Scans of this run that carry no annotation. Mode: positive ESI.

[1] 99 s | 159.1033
VERY STRONG: [141.0898]
STRONG: [97.0623]
MEDIUM: [142.0990 123.0710 131.9742 99.0835 113.0797]
WEAK: [151.0262]

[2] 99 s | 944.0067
VERY STRONG: [358.0100 674.1448 265.0978 661.3204]
STRONG: [941.5102 677.9044 365.1451 431.9465 285.0692 573.1100]

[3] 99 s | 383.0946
VERY STRONG: [383.0947]
MEDIUM: [211.1389 331.1821 347.1413 112.0896 223.1292 381.1241 209.0050 248.1028 341.0064]

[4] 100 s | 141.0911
VERY STRONG: [141.0946]
STRONG: [97.0654]
MEDIUM: [97.9918 114.1014 123.0784 113.0933 124.9963 123.9455]

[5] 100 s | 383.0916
VERY STRONG: [383.0905]
STRONG: [225.1122 381.1373]
MEDIUM: [223.0903 185.0240 367.0599 197.1140 313.1981 333.1588 223.1309]

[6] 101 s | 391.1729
VERY STRONG: [233.0775]
MEDIUM: [258.0689 238.9759 234.0447 389.2498 211.0985 347.1832 190.9974 358.0291 247.0898]

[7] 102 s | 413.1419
VERY STRONG: [413.1438]
MEDIUM: [259.0757 149.0628 213.1039 265.0963 253.1030 251.1070 225.0556 232.9837 241.0336]

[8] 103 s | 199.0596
VERY STRONG: [173.0820 140.0536 181.0544]
STRONG: [140.0369 155.0727 155.0415 105.0340 126.0233 181.0907 163.1543]

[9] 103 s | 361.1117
VERY STRONG: [163.0769 199.0602]
MEDIUM: [164.0835 181.0430 200.0683 105.0306 105.0751 344.1580 168.0725 235.0895]

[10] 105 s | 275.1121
VERY STRONG: [275.1095]
MEDIUM: [113.1008 233.0683 273.1831 217.0594 130.0582 245.1631 273.0766 148.1118 217.1082]

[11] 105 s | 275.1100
VERY STRONG: [275.1092]
MEDIUM: [259.0913 229.0760 235.2551 107.0216 229.0314 149.0488 235.0998 223.0748 243.1327]

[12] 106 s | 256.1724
VERY STRONG: [239.1511]
STRONG: [240.1505 239.1272]
MEDIUM: [105.0408 237.0477 251.0348 121.0933 215.1981 241.1449 163.0792]

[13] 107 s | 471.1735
VERY STRONG: [261.1110]
STRONG: [233.0847 338.1032]
MEDIUM: [311.1336 262.0946 301.0809 371.0471 380.0277 261.0667 337.0971]

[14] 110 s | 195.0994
VERY STRONG: [195.1030]
MEDIUM: [172.9868 154.9563 108.0849 113.9665 177.0951 146.9881]
WEAK: [123.0165]

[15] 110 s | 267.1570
VERY STRONG: [164.0273 181.0323 249.1440 123.0882 183.1669 163.0226]
STRONG: [138.0365]

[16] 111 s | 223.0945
VERY STRONG: [223.0958]
MEDIUM: [105.0095 175.0274 184.0709 219.0494 215.0597 199.0830 218.9596]
WEAK: [171.0335 122.0574]

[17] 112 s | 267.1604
VERY STRONG: [267.1607]
MEDIUM: [228.0430 245.0377 211.1244 203.1420 209.0712 85.0686 136.0440 223.1269 225.0428]

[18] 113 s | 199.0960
VERY STRONG: [199.0926]
MEDIUM: [182.0374 141.0905]

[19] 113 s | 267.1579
VERY STRONG: [267.1557]
STRONG: [239.0311]
MEDIUM: [265.1432 265.2504 263.0247 105.0328 251.2493 199.0856 152.0650 225.1167]

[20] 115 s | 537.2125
VERY STRONG: [337.1078]
MEDIUM: [225.1102 338.1100]
WEAK: [319.1242 325.1982]

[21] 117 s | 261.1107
VERY STRONG: [225.1487 125.0966 169.0907]
STRONG: [203.0753 186.0956 217.0963 226.1655 201.0965 218.1442 111.0408]

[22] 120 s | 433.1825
VERY STRONG: [233.0773]
MEDIUM: [223.1010 234.0863 236.0929 222.0853 223.0603 222.1407 118.0866 213.0793 245.1310]

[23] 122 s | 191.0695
VERY STRONG: [191.0726 130.1186]
STRONG: [172.1297 146.0933 172.0828 95.0854 172.0720 135.9595 173.1398]
MEDIUM: [157.0908]

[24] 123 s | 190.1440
VERY STRONG: [190.1403]
STRONG: [172.1344]
MEDIUM: [101.0462 154.1236 155.1063 171.0993 157.0899 125.0895 161.0941 95.0872]

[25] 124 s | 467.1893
VERY STRONG: [467.1873]
MEDIUM: [273.0819 250.9782 170.0390 299.1513 373.0966 405.1107 251.0866 305.0972 253.1006]

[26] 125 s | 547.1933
VERY STRONG: [337.1033]
MEDIUM: [338.1054 233.0804]
WEAK: [339.1064]

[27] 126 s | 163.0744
VERY STRONG: [163.0733]
STRONG: [105.0305]
MEDIUM: [105.0141 127.0850]

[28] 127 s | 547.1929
VERY STRONG: [337.1048]
STRONG: [338.1071]
MEDIUM: [337.0613 233.0783]

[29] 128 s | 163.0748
VERY STRONG: [163.0786]
MEDIUM: [95.0835 131.0478 104.9994 105.9356 97.0243 106.0399 105.0331 129.0694]
WEAK: [161.0524]

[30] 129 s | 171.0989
VERY STRONG: [171.0970]
STRONG: [125.0995]
MEDIUM: [165.0103 148.9803 159.0636 142.0504 142.0985 154.1805]

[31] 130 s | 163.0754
VERY STRONG: [163.0772 105.0317]

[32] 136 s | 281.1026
VERY STRONG: [185.0819 281.1016 263.0924]
STRONG: [263.0809 201.9853 205.0616 84.9561 265.2520 213.0816 261.0692]

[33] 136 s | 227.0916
VERY STRONG: [227.0882]
MEDIUM: [127.0797 208.0626 178.0567 101.0578 167.0667 194.0607 196.0659 109.0679 209.1494]

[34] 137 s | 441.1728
VERY STRONG: [441.1699]
STRONG: [233.0776]
WEAK: [204.0692 229.1557 234.0819 251.1235 140.0428 232.1576 417.0828 255.1182]

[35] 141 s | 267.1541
VERY STRONG: [267.1544]
STRONG: [249.1130]
MEDIUM: [250.1161 169.0554 151.1453 245.0320 169.1104 220.0983 131.9741 193.0891]

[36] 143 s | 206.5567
VERY STRONG: [123.0848 95.0881]
STRONG: [96.0404 124.0846 160.1003 105.0376 105.0745 163.1096 161.0028 123.1076]

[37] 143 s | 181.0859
VERY STRONG: [153.0593 123.0780 113.9674 179.1136 115.0056 139.0782]
STRONG: [163.0668 138.0995 164.0544]
MEDIUM: [163.1088]

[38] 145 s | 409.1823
VERY STRONG: [409.1818]
MEDIUM: [407.1893 124.0404]
WEAK: [209.0753 221.0793 229.1228 268.0533 249.0590 203.0448 282.0934]

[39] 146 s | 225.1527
VERY STRONG: [207.1478]
STRONG: [99.0438 167.0653 85.0296 123.1219 207.0981 143.1027 200.9482 208.1289]
MEDIUM: [153.0483]

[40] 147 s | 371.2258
VERY STRONG: [133.0855 177.1122]
STRONG: [221.1327 369.1563 153.0622]
MEDIUM: [301.1263 119.0481 337.1043 175.1072 283.1561]

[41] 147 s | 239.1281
VERY STRONG: [163.0732]
STRONG: [239.1245 164.0828]
MEDIUM: [117.0846 193.1430 179.0892 95.0898 223.1378 151.0333 97.1040]

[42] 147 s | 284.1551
VERY STRONG: [284.1565 265.1421]
STRONG: [172.0584]
MEDIUM: [266.1478 267.1579 172.0039 97.0650 235.0790 267.0734 207.1018]

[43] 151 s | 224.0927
VERY STRONG: [224.0930]
STRONG: [107.0850 99.0472 187.0253]
MEDIUM: [121.0671 143.1053 135.0644 139.0821 196.0943 95.0512]

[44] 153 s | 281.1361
VERY STRONG: [281.1373]
STRONG: [265.1406]
MEDIUM: [247.2413 183.0979 253.1183 99.0818 235.9844 121.9972 159.0880 143.0635]

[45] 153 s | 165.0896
VERY STRONG: [95.0518 138.0934 132.0343 96.0482]
STRONG: [105.0673]
MEDIUM: [119.0039]

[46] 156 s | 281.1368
VERY STRONG: [281.1366]
STRONG: [265.1404]
MEDIUM: [265.2564 247.1315 279.0880 279.1197 231.0605 177.0074 135.1100 245.0747]

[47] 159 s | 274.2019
VERY STRONG: [274.2007]
STRONG: [215.1268]
MEDIUM: [216.1283 106.9466 213.0450 238.1301 237.1180 259.0934 233.1240 149.0186]

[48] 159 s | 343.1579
VERY STRONG: [163.0756]
MEDIUM: [105.0357 181.0508 341.1989 164.0778]
WEAK: [163.0302 182.0465]

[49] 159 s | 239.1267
VERY STRONG: [239.1245 163.0751]
MEDIUM: [105.0354 220.1134 164.0790 98.0608 223.1507 169.0836 83.0494 199.0968]

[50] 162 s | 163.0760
VERY STRONG: [163.0730]
MEDIUM: [144.1078 126.0972 105.0336 105.0170 127.0317 113.9631]
WEAK: [133.0677]

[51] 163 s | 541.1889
VERY STRONG: [541.1921]
STRONG: [181.0490 337.1096 343.0977]
MEDIUM: [523.2498 225.1212 233.0664 536.1403 99.0416 329.0813]

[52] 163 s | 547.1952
VERY STRONG: [337.1062]
MEDIUM: [338.1047 233.0750 233.0361]
WEAK: [365.1328]

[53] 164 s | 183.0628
VERY STRONG: [183.0625]
MEDIUM: [159.9655 95.0495 99.0439 137.1325]
WEAK: [141.1321 92.8883 135.1116 123.0425 86.0323]

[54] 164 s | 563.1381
VERY STRONG: [563.1363]
STRONG: [337.1042]
MEDIUM: [365.1360 365.0766 337.0549 220.1054 337.0093 251.1245 323.1290 181.0497]

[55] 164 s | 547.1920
VERY STRONG: [337.1053]
MEDIUM: [338.1081 233.0803 547.2000]
WEAK: [181.0517 545.1898 291.1058]

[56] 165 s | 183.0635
VERY STRONG: [183.0612]
MEDIUM: [159.9522 165.0891 125.0669 139.1151 159.9364 136.0884 159.9763 107.0303 107.0889]

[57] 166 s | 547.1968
VERY STRONG: [337.1043]
MEDIUM: [233.0789 338.1077 234.0823]
WEAK: [545.2204 339.1233 545.1821]

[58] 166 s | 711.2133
VERY STRONG: [711.2219 549.1534]
STRONG: [365.1360 365.1104 366.1409]
MEDIUM: [367.1776 550.1783 367.1407 291.0878 323.0809]

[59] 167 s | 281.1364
VERY STRONG: [281.1381]
STRONG: [123.0435]
MEDIUM: [121.0235 85.1005 244.1376 123.0107 137.1407 127.0782 98.9799 164.0645]

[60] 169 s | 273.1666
VERY STRONG: [273.1670]
MEDIUM: [102.0547 195.1032 237.1546 125.0893 255.0746 114.0942 215.1233 107.0839 271.1633]

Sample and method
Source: Homo sapiens
Acquired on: maXis
Method: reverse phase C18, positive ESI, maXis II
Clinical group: deceased
Treatment: decomposition of donor body outdoors
Extract: 80% methanol
Material: skin swab
Dataset: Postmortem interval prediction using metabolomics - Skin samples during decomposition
